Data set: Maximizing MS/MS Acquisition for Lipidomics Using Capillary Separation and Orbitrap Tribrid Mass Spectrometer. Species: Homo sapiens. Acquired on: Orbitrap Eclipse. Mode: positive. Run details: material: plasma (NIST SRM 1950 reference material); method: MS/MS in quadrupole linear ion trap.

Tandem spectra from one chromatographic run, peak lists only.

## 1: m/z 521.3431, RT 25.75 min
S, above 20% of base peak: 184.1420 104.1291 185.0630 | M, 5-20%: 465.3181 503.4120 104.9890 265.1780 | W, below 5%: 102.1140 85.9920 125.1570

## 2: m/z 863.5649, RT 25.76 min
S, above 20% of base peak: 184.0421 185.0320 | M, 5-20%: 603.6741 186.0710 265.3280 264.3021 | W, below 5%: 521.5010 795.6590 87.0360

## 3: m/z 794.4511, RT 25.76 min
S, above 20% of base peak: 183.7870 87.9501 611.5630 | M, 5-20%: 508.4720 735.5800 589.6021

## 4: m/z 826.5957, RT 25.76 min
S, above 20% of base peak: 184.0360 767.5960 | M, 5-20%: 643.5570 185.0431 546.1380 146.9610 267.9450 462.3770 279.1520 293.2760 | W, below 5%: 643.2520 95.1240 319.0790 199.0730 768.1170 269.8491 124.9280

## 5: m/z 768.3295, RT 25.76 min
S, above 20% of base peak: 183.9230

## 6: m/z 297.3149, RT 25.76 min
S, above 20% of base peak: 226.9800 225.0880 54.9341 91.0630 225.9720 57.0380 72.9721 81.0080 | M, 5-20%: 283.0090 229.0110 69.0470 133.0780 93.0780 281.0361 97.0210 109.0900 83.0551 279.0851

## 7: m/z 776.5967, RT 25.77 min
S, above 20% of base peak: 184.0390 593.6191 186.0540 185.0701 146.9821 635.5941 571.6230 717.6000 | M, 5-20%: 86.1021 97.1171 187.0551 69.0430 592.5560 111.1051 386.3280 | W, below 5%: 95.0791 81.0141 387.3460

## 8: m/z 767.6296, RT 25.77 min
S, above 20% of base peak: 183.8030 | M, 5-20%: 502.4011 627.5920 | W, below 5%: 482.3980 506.4170

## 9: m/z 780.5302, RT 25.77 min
S, above 20% of base peak: 184.0511 597.5150 146.9720 721.5430 575.5931

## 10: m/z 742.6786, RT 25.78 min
S, above 20% of base peak: 183.8080 502.4220 | M, 5-20%: 480.4020 601.5780 | W, below 5%: 443.2320

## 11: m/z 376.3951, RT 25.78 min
S, above 20% of base peak: 147.1490 95.1220 175.1070 161.0940 109.0810 149.1081 266.3200 134.9950 123.1620 215.0311 341.3000 84.0070 201.9881 133.0940 272.3161 129.8791 107.1190 158.9901

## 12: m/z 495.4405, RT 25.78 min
S, above 20% of base peak: 109.0870 70.9980 57.0201 85.0350 211.1971 81.0260 83.1131 123.0171 183.2031 97.0390 439.2881 | M, 5-20%: 67.0060 104.1351 184.0511 137.1500 104.9440 383.0661 239.2981

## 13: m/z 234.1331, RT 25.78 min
S, above 20% of base peak: 173.0901 217.0840 155.0180 111.0710 | M, 5-20%: 54.9380 129.0871 147.0161 82.9510 56.9991 100.9850 127.0520 89.0531 199.1260 99.0030 206.1780 216.2460 58.9531 42.9430

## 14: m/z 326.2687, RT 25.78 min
S, above 20% of base peak: 58.9090 242.2910 70.9560 88.1250 57.0630 241.9541 183.0460 121.1570 | M, 5-20%: 89.0580 95.0451 83.0810 309.2291 226.1301 182.2020 266.0881 176.1690 99.0400 162.9150

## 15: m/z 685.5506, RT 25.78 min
S, above 20% of base peak: 570.5800 184.0700 | M, 5-20%: 359.8500 358.9731 339.2810 430.0641 225.0971 72.9330 299.0840 111.0051 571.3890 | W, below 5%: 272.2061 135.1270 626.6170 148.9870 82.9681 81.0890 502.5031

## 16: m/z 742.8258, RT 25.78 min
S, above 20% of base peak: 183.9580 | M, 5-20%: 87.8830 503.3740 502.3780 | W, below 5%: 481.4050 480.4240 602.6090

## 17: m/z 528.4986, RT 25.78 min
S, above 20% of base peak: 183.9520 104.0660 469.2111 472.2930 124.9050 | M, 5-20%: 510.4201 181.1141 71.0100 133.0011 163.0840 361.1170 94.9820 89.0791 87.0551 285.1750 283.3091 455.7150 415.0510

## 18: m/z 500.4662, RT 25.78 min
S, above 20% of base peak: 73.9990 444.3611 | M, 5-20%: 388.2211 441.1501 281.2061 443.1781 387.2691 58.9370 447.2090 472.3690 133.0290 155.1050 | W, below 5%: 411.4730 110.9420 185.1890 209.2110 243.7980 429.1190

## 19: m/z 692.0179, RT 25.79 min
S, above 20% of base peak: 675.4811 549.9901 631.9460 523.0280 465.7120 481.9701 507.8071 582.0400 354.8190 480.5880 298.2880 382.0481 184.0031 425.3931 382.7131 494.9010 462.5161 424.9480

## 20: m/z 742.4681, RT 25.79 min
S, above 20% of base peak: 183.9900 86.8660 | M, 5-20%: 503.3441 | W, below 5%: 502.3910 481.3810 602.5830 104.8800

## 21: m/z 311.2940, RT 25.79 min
S, above 20% of base peak: 239.0260 221.1290 224.9580 72.9870 | M, 5-20%: 91.0421 56.9780 69.0250 83.0720 226.9440 | W, below 5%: 111.1190 71.0050 125.1050 95.0170 123.0451 209.0140 97.0330 109.1280

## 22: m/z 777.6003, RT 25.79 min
S, above 20% of base peak: 184.1490 636.5551 594.5430 146.9281 185.1050 186.1250 718.5370 300.3040 572.6170 593.6071 86.0000 | M, 5-20%: 83.1051 187.1570 68.9991 97.0900 387.3241 207.9871 109.0770

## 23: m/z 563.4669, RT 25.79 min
S, above 20% of base peak: 237.0710 209.1630 | M, 5-20%: 563.4631 293.1150 507.3590 | W, below 5%: 219.0001 180.9710

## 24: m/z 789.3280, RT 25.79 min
S, above 20% of base peak: 184.0331 730.5911 606.5060 312.2400 185.0880 86.0440 186.0000 | M, 5-20%: 648.5570 146.9440 267.2341 164.0301 534.1250 489.7371 70.9210 584.5800 729.5891 772.3220 85.0841

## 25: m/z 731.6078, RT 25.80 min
S, above 20% of base peak: 184.0661 | M, 5-20%: 185.0201 592.6160 163.9371 570.5740 | W, below 5%: 86.0881 690.5560 120.9650

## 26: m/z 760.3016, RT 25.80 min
S, above 20% of base peak: 184.1131 185.0530 | M, 5-20%: 186.0750 | W, below 5%: 300.2860

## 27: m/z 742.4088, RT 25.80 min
S, above 20% of base peak: 183.8500 | M, 5-20%: 502.3630 87.9970 480.4510 601.5870 126.1650 | W, below 5%: 443.3170

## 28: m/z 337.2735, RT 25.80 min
S, above 20% of base peak: 337.2780 81.0310 56.9501 83.0950 249.2470 109.0770 95.0990 221.0880 277.1671 69.0540 | M, 5-20%: 87.1090 97.1160 55.0120 175.0250 281.2061 71.1000 93.0730 123.1270

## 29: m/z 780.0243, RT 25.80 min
S, above 20% of base peak: 183.9901 597.6201 721.5420 146.9430 575.6570 | W, below 5%: 465.2801 598.2101 519.0430 487.8581

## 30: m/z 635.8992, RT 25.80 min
S, above 20% of base peak: 511.9070 427.7810 554.0060 69.0621 385.7031 97.0260 497.9260 443.0590 526.7921 484.8950 468.8290 400.0000 386.1331 357.9751 484.2581 82.9971 80.9540 385.1251

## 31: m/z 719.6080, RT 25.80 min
S, above 20% of base peak: 184.0390 185.0490 597.5440 | M, 5-20%: 186.0760 146.8671 575.5651

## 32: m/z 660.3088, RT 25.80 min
S, above 20% of base peak: 605.4220 549.2090 549.6540 536.7910 184.0220 618.9310 315.2970 495.0361 452.8550 | M, 5-20%: 314.1280 493.1821 520.5870 467.5361 510.0840 410.9670 410.6500 425.7370 502.2210

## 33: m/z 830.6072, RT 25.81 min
S, above 20% of base peak: 184.1051 648.5210 772.5601 146.9720 86.0341 | M, 5-20%: 185.1980 | W, below 5%: 647.7390 626.5081 647.3800 626.8260 240.2411

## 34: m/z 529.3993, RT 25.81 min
S, above 20% of base peak: 183.9931 529.3961 473.3200 | M, 5-20%: 511.4001 417.2291 | W, below 5%: 86.1120 346.3260

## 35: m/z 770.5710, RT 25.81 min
S, above 20% of base peak: 184.1210 185.0430 | M, 5-20%: 186.0820

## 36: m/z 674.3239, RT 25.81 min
S, above 20% of base peak: 315.3101 314.2790 184.0780

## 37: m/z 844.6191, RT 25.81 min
S, above 20% of base peak: 184.1151 | M, 5-20%: 661.5360 264.1430 86.0950 | W, below 5%: 241.8560 146.8951 785.6190

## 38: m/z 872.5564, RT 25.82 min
S, above 20% of base peak: 813.5550 689.5710 162.9350 86.0780 184.1450 | M, 5-20%: 651.5970 | W, below 5%: 264.8450 548.5100 85.0670 236.2161 377.4420 492.3490 356.9231 268.0140 828.3630 107.0301 104.0900 284.2650

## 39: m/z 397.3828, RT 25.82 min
S, above 20% of base peak: 161.2010 147.1290 57.0140 135.0480 81.0340 95.0060 123.1640 175.1160 70.9970 121.1250 83.0710 119.0930 69.0061 243.1431 189.1731 369.7650 261.2141 215.1820

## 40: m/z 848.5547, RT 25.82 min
S, above 20% of base peak: 184.0600 198.0760 789.6030 86.0800 | M, 5-20%: 162.9270 665.5330 | W, below 5%: 185.2040

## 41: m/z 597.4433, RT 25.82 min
S, above 20% of base peak: 485.3330 541.4550 | M, 5-20%: 429.2650 | W, below 5%: 485.8191 484.9650 83.0480 457.3300 401.1880

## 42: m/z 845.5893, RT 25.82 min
S, above 20% of base peak: 184.0930 | M, 5-20%: 185.0600 85.9830 662.4611 462.3530 286.1371 | W, below 5%: 124.9570 146.9661 673.4901 447.2771 264.2230

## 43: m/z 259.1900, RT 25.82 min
S, above 20% of base peak: 123.0310 99.0460 110.9760 189.1190 128.9450 135.1041 217.0330 54.9090 101.0400 149.0730 95.0261 69.0311 109.0300 56.9880 163.1841 161.1000 175.0091 84.9171

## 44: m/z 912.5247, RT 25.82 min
S, above 20% of base peak: 554.2711 184.0031 241.9890 285.8571 286.2630 478.3180 554.6390 529.2620 250.0781 | M, 5-20%: 180.9171 269.1030 359.0520 478.7010 311.0251 270.9620 426.2251 343.8570 683.3380

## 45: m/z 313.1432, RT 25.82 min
S, above 20% of base peak: 139.0201 203.0571 149.0410 121.0470 226.1120 91.0210 54.9691 81.0460 185.0420 225.1620 56.9891 71.0470 92.0250 93.0551 227.0180 68.9761 149.9140 97.0040

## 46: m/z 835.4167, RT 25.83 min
S, above 20% of base peak: 183.8220 | M, 5-20%: 86.9010 | W, below 5%: 525.4271

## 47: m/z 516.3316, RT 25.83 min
S, above 20% of base peak: 102.1271 119.1260 | M, 5-20%: 355.2820 404.2650 88.0330 327.1310 135.0520 95.0250 347.9460 415.4931 480.1410 498.0840 499.2670 57.0460 | W, below 5%: 165.0471 121.1061 85.0640 173.2221

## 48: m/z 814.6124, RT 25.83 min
S, above 20% of base peak: 184.0780 185.1040 186.0950 | M, 5-20%: 86.0601 187.0120 | W, below 5%: 755.5831

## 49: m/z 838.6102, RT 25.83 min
S, above 20% of base peak: 184.0730 185.0750 186.0690 | M, 5-20%: 187.0161 86.0611

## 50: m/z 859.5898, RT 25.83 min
S, above 20% of base peak: 676.5820 800.5731 184.0620 675.5571 146.9081 | M, 5-20%: 674.6041 86.1190 654.6370 799.5870 653.5720 185.0470 | W, below 5%: 148.8091

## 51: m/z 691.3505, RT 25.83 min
S, above 20% of base peak: 184.0780 315.3380 314.2661 675.3361 | W, below 5%: 675.8300

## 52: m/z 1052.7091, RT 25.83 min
S, above 20% of base peak: 548.6450 236.2570 530.6290 252.1211 548.2310 706.1071 | M, 5-20%: 224.1780 282.3190 710.2680 832.1150 174.9310 135.0090 797.4180 709.2941 382.4600 449.4420 673.5610 518.7780

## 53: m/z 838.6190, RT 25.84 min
S, above 20% of base peak: 184.0350 185.0771 87.0610 186.0851 | M, 5-20%: 781.6980 86.0710 187.0030 657.4921 527.0610 125.0370 | W, below 5%: 146.9111 394.9731

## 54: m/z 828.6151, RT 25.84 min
S, above 20% of base peak: 184.0430 645.5190 118.1340 | M, 5-20%: 86.1201 769.4810 185.0670 623.4460 769.8080 146.8760 286.3251 570.6360

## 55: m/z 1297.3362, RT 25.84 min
S, above 20% of base peak: 673.6800 550.2600 674.5790 651.6440 643.2980 673.3750 857.5320 729.2710 798.4001 95.0340 146.9531 928.5910 649.5910 753.3491 768.7220 506.2241 647.2781 124.9210

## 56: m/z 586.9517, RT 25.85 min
S, above 20% of base peak: 428.8750 470.8371 354.6880 387.0391 528.0580 438.7101 358.7870 355.0700 385.7310 480.9761 369.8200 442.7310 513.0790 396.8501 444.0861 373.9360 537.8051 401.4170

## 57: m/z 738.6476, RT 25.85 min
S, above 20% of base peak: 183.9670 185.0681 | M, 5-20%: 599.4800 681.5731 186.1051 313.3520 535.5940 86.0780 | W, below 5%: 125.1580 146.8880

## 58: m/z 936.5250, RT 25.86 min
S, above 20% of base peak: 506.4310 550.3431 285.9760 86.0491 184.1080 241.9230 | M, 5-20%: 491.3250 447.2531 480.2750 180.9870 230.8791 507.1020 562.1170 162.9430 216.9060 524.2220 651.6420 446.8790

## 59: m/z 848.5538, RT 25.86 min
S, above 20% of base peak: 184.0200 162.9960 198.0990 790.5681 | M, 5-20%: 185.0771 86.0890 186.2131 296.9241 298.9560 | W, below 5%: 124.9780 199.0391 225.1230 463.1581 138.8501 666.5370 146.9260

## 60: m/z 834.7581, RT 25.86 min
S, above 20% of base peak: 524.4680 182.9100 506.4351 550.4110 651.6040 104.8520 85.9540 | M, 5-20%: 97.1170 568.3441 341.3051 447.3640 185.9010 491.3300 | W, below 5%: 775.5610

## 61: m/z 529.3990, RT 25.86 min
S, above 20% of base peak: 184.0201 474.3860 185.0070 512.3090 | M, 5-20%: 495.5121 369.4260 418.3151 264.0880 | W, below 5%: 257.1421 83.0480 473.2780 313.3761 87.1020 369.0300 355.3540 134.0571 86.0610

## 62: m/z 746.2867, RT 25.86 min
S, above 20% of base peak: 184.0470 287.3311 | M, 5-20%: 286.3300 185.0490 623.4891 | W, below 5%: 86.1231 146.9901

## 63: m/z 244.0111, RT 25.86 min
S, above 20% of base peak: 83.0940 54.9800 72.9630 | M, 5-20%: 159.9810 216.0180 113.9511 | W, below 5%: 129.9170 112.0350 157.9801 225.9460 58.0490 188.0740 94.9961 141.0420 71.0090

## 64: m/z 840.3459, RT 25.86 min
S, above 20% of base peak: 183.9540 87.0670 186.0480 185.0850 657.5320 | M, 5-20%: 86.0430 187.1170 394.9480 781.6030 188.1201 526.9781 103.9820 627.6920 | W, below 5%: 651.5261 267.8940 421.0581 124.8500 575.7970

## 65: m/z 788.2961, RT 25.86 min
S, above 20% of base peak: 184.1021 185.0081 186.0571 | M, 5-20%: 729.6440 267.2770 95.1210 310.2581 605.6210 86.0950 146.9050 | W, below 5%: 81.0320 109.0720 187.1830 124.9310 85.0480

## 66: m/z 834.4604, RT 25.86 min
S, above 20% of base peak: 183.9390 86.9550 88.1150 | W, below 5%: 525.4241 524.4260

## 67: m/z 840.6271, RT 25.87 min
S, above 20% of base peak: 184.1190 87.0121 86.1041 658.4241 782.4490 | M, 5-20%: 146.9181 497.2820 658.9141 627.6121 361.0821 93.0371 498.2780 188.0060 507.4921 187.0730 571.2690 184.8310 508.3611

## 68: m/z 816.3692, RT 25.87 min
S, above 20% of base peak: 757.6340 184.0681 633.5400 146.9370 | M, 5-20%: 611.5720 97.0840 83.0100 | W, below 5%: 184.9420 186.1170

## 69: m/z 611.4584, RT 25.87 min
S, above 20% of base peak: 555.4711 499.3930 | M, 5-20%: 355.0950 355.9410 83.0000 443.3941 | W, below 5%: 443.0731 356.3070 68.9770 284.9940 81.1140 72.9520 91.0990

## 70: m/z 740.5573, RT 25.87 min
S, above 20% of base peak: 184.1200 185.0190 | M, 5-20%: 599.5021 681.5160 186.0551 313.3490 86.0650 | W, below 5%: 146.8710

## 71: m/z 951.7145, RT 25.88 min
S, above 20% of base peak: 184.0491 325.0381 357.1471 | M, 5-20%: 566.2780 104.1431 834.4131 682.8620 263.9840 539.0640 753.1220 506.5551 564.4951 463.2680 300.9340 599.1820 297.0330 291.0900 151.9490

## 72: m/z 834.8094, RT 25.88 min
S, above 20% of base peak: 183.8400 | M, 5-20%: 524.4550 506.4641 550.4100 651.6011

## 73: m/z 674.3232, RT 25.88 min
S, above 20% of base peak: 184.0650 315.3711 | M, 5-20%: 314.3530 185.0140 551.9010 467.8300 509.8721 383.6790 315.9810 552.3611 426.0791 440.8990 524.8460 | W, below 5%: 355.8150 399.7870 283.2710

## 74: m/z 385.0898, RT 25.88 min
S, above 20% of base peak: 225.0681 221.1301 239.1030 356.7340 299.0370 | M, 5-20%: 149.0420 226.9601 73.0150 91.0041 167.0520 295.0911 | W, below 5%: 281.0530 98.9741 313.0990 102.1040
